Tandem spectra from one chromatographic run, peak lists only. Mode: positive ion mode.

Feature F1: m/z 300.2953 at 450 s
(89.062;98) (133.085;98) (177.110;98) (283.172;799) (283.179;1000) (283.184;500) (300.294;152)

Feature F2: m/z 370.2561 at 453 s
(55.057;61) (59.062;61) (240.097;61) (361.247;123) (370.256;1000)

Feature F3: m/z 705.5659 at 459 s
(178.127;73) (184.072;146) (652.348;73) (664.216;73) (674.271;73) (674.370;73) (687.436;73) (705.565;1000)

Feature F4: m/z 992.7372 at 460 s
(341.330;46) (830.522;92) (830.583;92) (992.723;427) (992.736;807) (992.750;1000)

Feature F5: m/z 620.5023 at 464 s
(88.112;109) (323.079;109) (353.100;109) (377.860;109) (452.901;109) (516.198;109) (516.805;109) (520.160;109) (531.959;109) (535.203;109) (537.684;109) (558.729;109) (558.826;109) (558.889;109) (620.503;1000)

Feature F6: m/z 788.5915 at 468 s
(730.514;252) (730.526;326) (730.534;362) (730.545;362) (730.556;252) (788.581;596) (788.601;1000)

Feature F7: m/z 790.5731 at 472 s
(184.067;56) (732.548;115) (790.567;1000) (790.579;594)

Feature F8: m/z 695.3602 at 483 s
(59.066;44) (594.780;44) (631.188;44) (637.729;44) (695.353;1000) (695.368;675)

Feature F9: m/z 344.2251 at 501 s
(133.081;109) (177.116;109) (179.103;168) (326.987;109) (327.066;223) (327.074;277) (327.099;168) (327.189;332) (327.194;1000) (327.199;668) (344.221;554) (344.226;609)

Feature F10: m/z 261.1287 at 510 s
(59.062;20) (98.977;20) (166.048;20) (177.144;20) (178.904;20) (179.112;20) (200.971;20) (201.033;20) (203.132;20) (205.114;20) (261.128;1000)

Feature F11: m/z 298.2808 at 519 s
(59.061;98) (248.241;250) (256.963;98) (265.245;49) (266.240;49) (266.256;348) (280.162;49) (281.147;49) (298.280;1000)

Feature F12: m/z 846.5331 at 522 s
(442.673;42) (846.528;1000) (846.537;779)

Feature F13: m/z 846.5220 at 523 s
(828.517;68) (828.546;140) (828.554;140) (828.566;140) (846.520;1000) (846.528;782)

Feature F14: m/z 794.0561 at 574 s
(780.538;225) (780.558;181) (781.553;225) (794.045;1000) (794.057;815) (794.065;767)

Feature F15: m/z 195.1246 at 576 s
(58.073;52) (87.041;52) (107.075;52) (116.972;103) (133.081;103) (133.086;103) (133.090;103) (133.093;211) (135.081;52) (135.901;52) (195.121;1000) (195.125;634)

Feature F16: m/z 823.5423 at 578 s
(184.070;87) (823.538;777) (823.546;1000)

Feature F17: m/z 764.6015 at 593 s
(706.576;233) (753.587;308) (753.595;534) (753.607;1000) (753.615;805) (753.642;346) (754.612;308) (764.592;805) (764.608;925)

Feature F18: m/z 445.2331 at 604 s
(59.063;250) (341.017;152) (428.393;98) (445.230;1000)

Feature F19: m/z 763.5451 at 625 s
(378.281;92) (763.534;521) (763.542;571) (763.549;1000)

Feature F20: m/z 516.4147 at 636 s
(143.014;62) (143.017;81) (144.021;31) (329.213;97) (329.221;47) (330.208;112) (330.214;128) (330.224;97) (348.241;31) (514.803;31) (516.410;1000) (516.420;581)

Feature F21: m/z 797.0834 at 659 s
(760.563;201) (761.581;250) (782.552;451) (783.584;299) (787.631;250) (797.089;1000)

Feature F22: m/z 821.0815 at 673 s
(808.564;399) (808.576;399) (809.577;399) (810.586;268) (810.598;268) (821.075;935) (821.083;1000)

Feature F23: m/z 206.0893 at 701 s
(146.917;192) (149.019;238) (149.023;430) (149.028;145) (150.025;1000) (150.028;668) (150.032;285) (206.086;238)

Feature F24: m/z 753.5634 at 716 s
(279.262;53) (361.264;53) (362.269;53) (364.283;53) (365.271;53) (369.362;53) (390.307;53) (393.302;53) (512.296;53) (542.965;53) (585.917;53) (589.891;53) (612.522;53) (692.164;107) (709.937;112) (753.560;1000) (753.568;775)

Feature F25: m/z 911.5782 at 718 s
(629.549;44) (766.566;44) (815.630;44) (824.629;44) (850.379;44) (851.331;44) (851.542;44) (851.645;44) (857.928;44) (859.774;44) (911.572;1000) (911.585;500)

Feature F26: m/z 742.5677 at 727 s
(469.342;28) (495.438;28) (537.518;28) (564.832;28) (645.920;28) (654.910;28) (669.340;28) (683.491;28) (683.498;57) (690.720;28) (742.564;1000) (742.575;858)

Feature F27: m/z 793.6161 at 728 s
(645.252;57) (664.658;57) (772.615;114) (793.606;1000) (793.614;949) (793.625;708)

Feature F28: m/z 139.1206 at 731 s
(56.056;36) (81.077;36) (93.077;36) (97.040;36) (97.066;36) (97.076;149) (97.079;72) (97.986;36) (98.095;36) (98.981;36) (109.077;36) (110.084;36) (111.047;36) (121.057;36) (122.073;36) (139.119;1000)

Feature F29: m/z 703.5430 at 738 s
(184.070;48) (365.260;96) (703.537;942) (703.545;1000) (703.552;937)

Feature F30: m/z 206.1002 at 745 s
(57.076;44) (58.073;44) (146.030;44) (146.911;89) (146.936;44) (149.016;227) (149.019;227) (149.025;316) (150.020;227) (150.023;453) (150.027;1000) (150.030;636)

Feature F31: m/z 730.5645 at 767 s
(159.107;27) (393.291;53) (461.289;53) (589.571;53) (730.563;692) (730.575;1000)

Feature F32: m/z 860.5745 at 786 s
(798.581;138) (860.564;704) (860.573;1000)

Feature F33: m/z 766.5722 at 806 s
(269.239;54) (766.567;1000) (766.575;781) (766.583;888)

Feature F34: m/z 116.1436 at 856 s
(72.082;8) (74.099;148) (116.142;1000)

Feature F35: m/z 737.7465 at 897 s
(88.115;140) (737.746;1000)

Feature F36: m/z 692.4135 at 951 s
(301.137;138) (301.144;182) (302.143;138) (413.261;271) (413.287;182) (414.259;409) (414.270;498) (414.279;365) (692.405;409) (692.417;1000)

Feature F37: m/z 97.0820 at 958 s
(50.024;61) (55.062;61) (56.052;61) (82.061;61) (97.078;1000)

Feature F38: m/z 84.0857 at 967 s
(56.060;126) (84.085;1000)

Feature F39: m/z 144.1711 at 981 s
(59.061;143) (59.065;70) (60.043;108) (74.094;70) (102.090;178) (102.093;178) (102.129;70) (144.173;1000)

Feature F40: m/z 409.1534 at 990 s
(268.998;109) (351.171;223) (351.231;109) (392.286;109) (409.150;609) (409.159;1000)

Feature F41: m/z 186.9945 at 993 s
(88.020;160) (104.996;211) (127.955;211) (127.959;211) (145.094;160) (169.963;634) (169.968;1000) (169.974;314) (186.991;737) (186.995;686)

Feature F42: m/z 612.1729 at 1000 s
(52.928;49) (357.065;98) (612.166;402) (612.176;1000)

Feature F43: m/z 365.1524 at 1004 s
(59.062;75) (84.080;150) (365.157;1000)

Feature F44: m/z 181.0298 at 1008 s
(121.958;187) (122.972;570) (139.997;907) (140.003;430) (163.993;336) (181.027;1000) (181.031;766)

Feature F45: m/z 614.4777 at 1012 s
(59.068;98) (556.348;98) (579.526;98) (614.472;1000) (614.482;647)

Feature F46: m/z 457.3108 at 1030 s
(59.065;122) (117.113;81) (397.214;81) (399.222;81) (413.045;81) (440.271;163) (457.310;1000)

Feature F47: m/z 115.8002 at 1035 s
(72.083;54) (74.098;1000)

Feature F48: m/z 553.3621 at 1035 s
(495.226;163) (553.359;718) (553.366;1000)

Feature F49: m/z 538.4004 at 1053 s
(505.093;160) (521.136;423) (536.465;160) (538.397;1000) (538.404;809)

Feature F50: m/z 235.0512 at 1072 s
(116.977;103) (133.999;160) (158.000;160) (175.021;263) (175.027;686) (175.030;1000) (175.036;366) (175.040;211) (235.053;840)

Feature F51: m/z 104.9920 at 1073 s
(51.024;45) (79.058;94) (103.053;94) (104.989;762) (104.993;1000)

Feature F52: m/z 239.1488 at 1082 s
(89.059;96) (133.080;73) (155.085;47) (163.075;47) (170.081;47) (195.113;47) (197.094;73) (197.104;73) (221.138;47) (221.180;24) (222.137;24) (222.162;24) (239.148;1000)

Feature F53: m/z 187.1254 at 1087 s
(55.058;75) (60.050;38) (88.023;75) (127.952;38) (145.092;117) (145.096;154) (145.101;229) (187.125;1000)

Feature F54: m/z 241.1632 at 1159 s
(180.978;1000) (181.012;270) (181.025;270) (185.134;270) (200.058;378) (223.166;378)

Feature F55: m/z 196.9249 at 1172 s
(113.036;131) (152.927;131) (155.080;235) (155.085;203) (155.106;65) (196.921;1000)

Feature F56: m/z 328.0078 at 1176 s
(59.063;323) (174.993;323) (252.004;323) (279.234;484) (283.186;323) (311.221;323) (311.261;645) (328.004;1000)

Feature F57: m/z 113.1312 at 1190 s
(55.030;1000) (56.049;1000) (69.030;1000) (70.068;1000) (70.075;1000) (71.054;1000) (83.059;1000) (84.084;1000) (84.995;1000) (85.002;1000) (85.066;1000) (85.072;1000) (95.046;1000) (96.044;1000)

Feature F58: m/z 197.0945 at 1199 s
(71.047;244) (113.034;488) (138.075;488) (152.920;488) (155.080;1000)

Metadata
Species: Homo sapiens
Preparation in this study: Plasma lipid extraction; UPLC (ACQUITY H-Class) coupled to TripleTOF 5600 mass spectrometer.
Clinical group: cervical intraepithelial neoplasia grade 1
Material: plasma
Study: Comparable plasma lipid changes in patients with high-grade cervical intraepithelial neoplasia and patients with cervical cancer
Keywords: Cervical cancer, Lipid metabolism
